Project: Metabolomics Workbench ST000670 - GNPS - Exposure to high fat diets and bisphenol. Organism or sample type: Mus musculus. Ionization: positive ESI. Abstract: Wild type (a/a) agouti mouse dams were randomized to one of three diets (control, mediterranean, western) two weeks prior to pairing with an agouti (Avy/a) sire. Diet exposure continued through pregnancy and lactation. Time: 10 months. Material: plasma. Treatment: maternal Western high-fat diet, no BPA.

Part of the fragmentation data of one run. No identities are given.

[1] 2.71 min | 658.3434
658.3423[20]
656.8063[6]
656.3320[3]
641.3152[100]
640.3128[20]
639.3089[36]
638.3085[15]
637.3038[26]
585.2527[28]
584.2503[19]
583.2466[29]
582.2443[12]
581.2407[14]
529.1893[4]
528.1869[5]
527.1833[9]
526.1829[5]
525.1799[6]

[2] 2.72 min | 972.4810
972.4822[19]
655.3329[4]
654.3308[29]
638.3098[13]
637.3036[100]
581.2416[11]

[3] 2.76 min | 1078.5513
1078.5656[21]
637.3057[6]
581.2421[13]
548.3005[8]
531.2739[100]
525.1802[5]
397.2006[5]

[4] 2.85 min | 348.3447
348.3481[100]
331.2782[14]
313.2737[68]
306.2440[13]
239.2465[39]
175.1647[7]
133.0730[3]

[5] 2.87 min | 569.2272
569.2271[57]
538.3848[100]
520.3757[14]
184.0724[25]

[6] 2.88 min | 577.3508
569.2289[16]
538.3862[5]
532.2767[100]
531.2731[8]
412.1822[4]
398.2036[9]
397.2001[5]
264.1303[5]
263.1268[6]
133.0643[6]
120.0890[10]
119.0850[30]

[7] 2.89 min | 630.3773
630.3757[100]
618.4636[4]
618.4255[4]
618.3723[65]
618.1788[31]
613.4525[2]
577.3271[4]
532.2881[7]
532.2694[9]
531.2710[69]
529.5807[4]
411.1799[3]
397.1993[9]
307.1165[3]
263.1274[8]
235.1494[4]
133.0640[6]
119.0847[16]
100.1115[16]

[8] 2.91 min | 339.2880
339.2885[100]
322.2331[7]
322.1935[3]
294.2764[4]
292.9848[16]
279.0772[4]
276.1940[4]
274.9733[10]
265.2487[5]
256.1628[3]
256.1304[7]
255.1892[3]
237.0628[5]
237.0273[10]
195.0156[9]
177.0048[8]
135.1158[4]
127.0850[5]
121.1053[3]
102.1268[3]
98.9751[3]
59.0638[3]

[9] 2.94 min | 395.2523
395.2531[100]
378.3324[6]
378.2374[5]
357.2340[1]
353.2332[10]
353.2001[3]
339.2205[18]
335.2475[6]
321.2119[5]
309.0531[1]
210.1274[2]
203.0549[1]
197.1970[1]
196.1252[6]
195.1244[3]
168.0362[2]
157.1347[1]
133.0841[2]

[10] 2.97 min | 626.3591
626.3593[100]
616.1760[71]
557.1618[14]
498.1507[2]
88.1118[24]

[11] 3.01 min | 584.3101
584.3131[72]
567.4608[5]
539.3900[63]
539.2565[100]
521.3787[4]
483.1924[13]
371.2304[3]
287.2245[3]
253.1235[4]
231.0767[5]
184.0726[8]
175.0143[6]
159.0795[24]

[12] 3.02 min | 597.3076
597.3080[100]
595.5192[4]
584.4887[10]
584.4633[7]
584.4273[5]
584.3776[5]
584.3149[40]
584.2136[6]
567.4709[5]
562.4998[6]
555.2967[5]
544.4877[4]
539.2562[38]
537.2808[24]
511.2587[4]
483.1911[9]
473.1485[8]
471.1744[4]
455.1358[14]
403.2121[7]
219.1751[3]
59.0625[12]

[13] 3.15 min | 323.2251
323.2242[100]
273.1364[2]
239.0089[6]
225.1137[7]
211.1360[2]
125.9993[1]
56.9754[2]
56.9664[8]

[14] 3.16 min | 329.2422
329.2422[100]
327.2885[43]
327.1943[2]
327.0782[10]
323.2204[2]
312.3143[2]

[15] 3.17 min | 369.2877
369.2863[100]
362.3207[4]
351.3067[3]
345.3003[21]
327.2877[61]
271.2651[4]
253.2520[12]

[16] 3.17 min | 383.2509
383.2545[93]
369.2885[100]
359.2464[55]
345.2993[11]
341.2362[92]
327.2882[23]
323.2241[19]
253.2490[4]

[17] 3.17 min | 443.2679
443.2661[50]
401.2962[3]
401.2563[11]
383.3292[14]
383.2877[4]
383.2506[38]
369.2872[10]
359.2452[59]
345.2300[20]
341.2360[100]
327.2198[27]
323.2232[16]
309.2090[7]

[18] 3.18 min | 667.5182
667.5194[100]
625.5059[2]
624.4474[12]
607.4975[17]
607.4177[2]
574.3829[7]
515.3125[3]
431.3883[26]
401.2589[2]
383.2478[4]
369.3409[1]
359.2459[8]
345.2302[7]
341.2357[17]
327.2198[11]
323.2246[3]
309.2124[2]
165.0904[7]

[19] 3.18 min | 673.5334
673.5325[63]
667.5164[87]
624.4501[4]
607.4954[11]
431.3895[5]
389.2646[8]
383.2461[4]
367.2811[17]
359.2476[9]
345.2306[13]
341.2367[12]
329.2427[100]
327.2209[13]

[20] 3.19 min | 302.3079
302.3060[100]
285.2986[20]
267.2030[10]
227.1838[22]
222.9069[13]
222.8026[9]
135.1197[7]
81.0687[5]
57.0725[7]

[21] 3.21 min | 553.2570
553.2551[100]
546.3508[14]
535.3963[4]
534.4196[1]
534.3937[6]
496.3315[2]
487.2814[7]
475.3079[1]
471.2533[1]
419.1810[3]
369.3321[1]
341.2965[1]
185.0757[2]
184.0721[28]

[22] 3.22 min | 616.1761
616.1732[100]
602.3522[69]
597.4303[2]
597.3925[7]
557.1625[9]
219.1732[9]

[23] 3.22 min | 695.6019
695.5977[28]
676.2336[3]
616.3465[6]
616.1727[46]
602.3556[12]
557.1614[8]
351.3070[100]
350.3035[4]

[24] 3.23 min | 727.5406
727.5364[8]
719.5584[75]
667.5166[100]
607.4957[8]
443.2659[20]
383.2489[6]
345.2301[4]
341.2335[3]
327.2189[7]

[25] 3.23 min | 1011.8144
1011.8086[100]
727.5386[11]
719.5601[6]
667.5167[96]
443.2666[4]
345.2288[3]
327.2183[4]

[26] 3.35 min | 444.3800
444.3781[92]
431.3826[30]
431.2426[3]
431.1742[6]
342.2362[4]
59.0623[100]

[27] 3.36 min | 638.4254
638.4281[100]
636.3026[5]
582.2773[54]
582.2457[17]
581.2712[7]
581.2499[5]
526.2277[6]
526.2086[8]
525.2166[10]
469.1517[5]
444.3765[91]
431.3886[10]
394.0909[6]
356.2912[6]
354.1889[24]
353.1872[20]
297.1208[6]
295.2346[6]
241.0619[4]
184.0737[5]
165.0297[5]
59.0622[31]

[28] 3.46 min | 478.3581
436.3413[30]
425.3207[24]
413.2614[6]
391.2822[22]
279.1606[4]
167.0327[3]
149.0231[26]
88.1127[100]
88.0758[5]

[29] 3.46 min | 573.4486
573.4474[50]
555.4440[16]
478.3910[100]
478.3430[20]
459.3652[4]
459.3364[12]
457.3467[8]
441.3442[4]
436.3448[61]
425.3531[10]
425.3255[40]
413.2680[16]
405.3151[4]
391.2858[39]
324.1866[5]
321.0091[3]
279.1569[5]
265.2140[5]
183.1336[4]
149.0248[7]

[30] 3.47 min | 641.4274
641.4264[8]
578.4152[100]
573.4532[4]
560.4093[9]
219.1741[23]
184.0729[17]

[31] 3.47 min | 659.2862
659.2852[100]
641.4286[9]
641.3593[3]
618.1725[2]
578.4122[49]
560.3978[5]
555.4407[2]
219.1738[18]
87.0554[2]

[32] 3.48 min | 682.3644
682.3609[100]
677.2977[2]
665.3376[2]
659.3563[1]
659.2883[23]
641.4255[1]
637.3384[20]
581.2827[2]
578.4167[3]
531.2659[1]
353.1861[2]
119.0847[1]

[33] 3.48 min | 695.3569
695.3571[100]
682.4585[2]
682.3658[46]
665.3367[2]
659.3224[2]
637.3412[17]
581.2805[2]
580.5374[3]
59.0618[8]

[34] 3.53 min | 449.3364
449.3344[58]
403.3434[3]
385.3314[12]
59.0622[100]

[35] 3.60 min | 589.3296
589.3245[100]
576.5131[3]
576.4834[11]
576.4110[7]
576.3305[47]
559.4703[3]
531.3086[3]
531.2722[76]
411.1779[4]
397.1982[13]
307.1175[3]
263.1351[5]
235.1479[3]
59.0621[26]

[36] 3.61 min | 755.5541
755.5570[39]
738.5345[32]
702.5154[63]
503.2903[3]
498.2880[48]
480.2762[100]
462.2663[26]
355.2610[6]
337.2540[8]
177.0897[9]
126.0209[7]

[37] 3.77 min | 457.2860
457.2847[16]
415.2918[5]
401.2218[12]
381.2967[100]
359.2567[5]
345.1637[3]
341.2346[5]

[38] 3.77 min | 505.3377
505.3393[24]
457.3529[5]
457.3227[5]
457.2862[43]
415.3060[13]
401.2258[18]
401.2106[7]
397.2941[11]
381.2973[100]
359.2465[21]
345.1613[6]
341.2330[16]
289.0921[6]
191.0549[3]
133.0616[4]
59.0621[14]

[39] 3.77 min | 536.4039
536.4078[100]
505.3616[6]
505.3345[6]
457.3318[3]
457.2863[15]
415.3040[4]
381.2967[27]
299.0565[3]
240.0973[4]
184.0721[4]
181.0279[3]
142.0244[2]
125.0002[3]
104.1082[3]
86.0990[3]

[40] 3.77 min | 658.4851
658.4884[100]
617.1765[3]
536.4079[38]
505.3358[1]
459.2623[6]
457.2839[3]
381.2977[3]
240.1007[2]
184.0698[3]
177.0891[30]
133.0641[6]

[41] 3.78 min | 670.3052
670.3057[15]
658.4883[100]
658.3118[46]
653.3567[7]
653.2825[58]
617.1749[4]
598.4191[4]
597.2151[8]
541.1574[5]
536.4434[4]
536.4075[16]
459.2654[6]
177.0908[34]

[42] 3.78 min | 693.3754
693.3726[99]
670.4308[5]
670.3838[7]
670.2997[19]
658.4877[52]
658.3256[10]
658.3091[17]
658.2886[8]
656.4044[4]
653.3658[10]
653.2862[100]
597.2430[5]
597.2178[26]
541.1681[4]
541.1446[6]
536.4062[3]
536.3968[11]
459.2617[6]
364.2072[4]
177.0885[5]
59.0742[3]
59.0622[14]

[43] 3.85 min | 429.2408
429.2394[65]
336.3241[100]
319.2984[62]
301.2879[16]
263.2381[3]
165.0873[4]

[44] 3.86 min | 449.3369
449.3349[59]
436.3418[41]
391.2837[31]
279.1595[5]
167.0346[4]
149.0233[15]
59.0622[100]

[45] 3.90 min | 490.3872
490.3893[100]
374.2876[13]
371.2599[3]
371.2340[4]
358.3051[15]
104.9533[2]
100.1250[8]
100.1120[56]
83.0872[5]

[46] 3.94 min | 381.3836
381.3829[100]
364.3160[3]
339.2372[2]
336.3291[15]
319.2991[25]
319.2261[4]
319.1933[2]
301.2791[2]
296.9611[3]
277.0092[1]
251.0071[1]
240.2312[3]
208.9599[5]
195.1211[3]
190.9559[2]
142.0749[1]
127.0854[2]
122.1066[2]
102.1236[1]

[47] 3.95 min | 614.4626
614.4620[100]
597.4453[1]
555.3420[2]
555.1596[1]
496.4437[2]
496.4206[3]
496.3744[17]
496.3416[15]
478.3857[2]
478.3656[1]
478.3322[3]
453.3321[4]
415.2305[7]
414.2682[6]
283.1733[2]
184.0718[4]
177.0906[41]
133.0648[2]

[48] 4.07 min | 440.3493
440.3501[8]
430.3872[100]
430.2412[6]
303.2875[34]
297.2778[24]
107.0697[3]

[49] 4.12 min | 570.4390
570.4356[100]
436.3404[46]
391.2842[43]
371.2046[13]
279.1588[5]
177.0905[78]
167.0352[3]
149.0226[22]
133.0638[7]

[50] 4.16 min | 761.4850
761.4827[100]
744.4559[9]
701.4056[3]
688.3933[3]
219.1736[90]
184.0723[4]
179.1055[4]

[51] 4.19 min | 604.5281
604.5292[100]
587.4591[4]
586.4495[58]
569.4384[4]
544.4161[2]
544.3584[2]
544.2440[6]
413.2635[9]
352.2530[6]
334.2376[18]
332.2219[5]
325.2053[4]
270.2480[3]
253.2153[7]
214.2522[4]
214.1528[7]
212.1187[2]
197.1273[5]

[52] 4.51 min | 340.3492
340.3469[100]
338.3411[99]
323.3222[15]
321.3148[17]
305.3111[6]
303.3042[16]
135.1172[3]

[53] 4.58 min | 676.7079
339.3453[97]
338.3417[100]
322.3187[11]
321.3151[12]
304.3077[5]
303.3044[6]

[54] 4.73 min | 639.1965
624.3213[4]
624.1340[5]
623.9390[7]
623.3580[6]
622.3098[100]
621.3087[17]
620.3218[3]
566.2490[42]
565.2469[12]
510.1871[35]
509.1841[26]
454.1255[12]
453.1216[10]
336.1802[10]
335.1765[9]
280.1174[6]
279.1142[8]
272.2086[6]
271.2053[5]
224.0544[4]
223.0511[7]

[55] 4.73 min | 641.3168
624.3181[100]
623.3143[7]
622.3119[6]
568.2551[11]
567.2516[4]
512.1922[12]
511.1895[8]
510.1868[10]
509.1836[3]
454.1244[4]

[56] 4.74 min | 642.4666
625.3209[100]
624.3182[35]
569.2589[12]
568.2562[10]
513.1945[11]
512.1925[17]
511.1901[8]
456.1302[5]
455.1270[3]

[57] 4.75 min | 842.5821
842.5880[100]
824.5763[7]
742.5001[3]
722.4289[56]
621.3090[48]
565.2464[3]
509.1858[4]
184.0719[17]

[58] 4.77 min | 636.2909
624.3157[100]
622.3113[4]
621.3096[3]
594.4429[12]
568.2545[18]
567.2499[4]
565.2485[4]
512.1915[24]
511.1904[18]
510.1829[4]
456.1269[4]
455.1267[6]
454.1231[3]
223.0520[4]

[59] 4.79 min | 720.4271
666.3630[32]
621.3093[100]
565.2458[8]
509.1851[15]
453.1206[4]
433.1513[5]
100.1118[4]

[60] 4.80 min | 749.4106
749.4026[79]
738.2900[22]
720.5684[9]
720.4113[100]
720.2812[37]
666.3647[16]
643.2888[13]
621.3084[44]
509.1839[7]
184.0711[4]
129.1017[94]
87.0559[16]

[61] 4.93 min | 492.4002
492.3987[34]
475.4403[5]
475.2964[47]
419.3447[7]
419.3128[21]
419.2314[25]
391.2837[7]
363.1722[29]
350.3376[6]
307.1117[8]
293.1760[6]
275.1624[6]
251.0506[11]
149.0221[26]
102.1284[100]

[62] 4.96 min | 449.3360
449.3393[39]
445.4007[7]
445.3640[24]
445.2626[6]
436.3405[20]
427.3582[4]
417.3890[4]
417.3639[4]
413.2660[32]
403.3589[10]
391.2822[19]
385.3408[5]
279.1610[6]
263.1908[4]
59.0628[100]

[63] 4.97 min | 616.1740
616.1747[100]
590.4810[63]
590.3950[2]
572.4730[11]
572.4471[3]
557.1598[6]
478.3910[16]
458.4167[16]
366.2671[6]
352.2518[39]
348.2715[3]
348.2517[3]
334.2403[21]
325.3089[4]
252.2698[2]
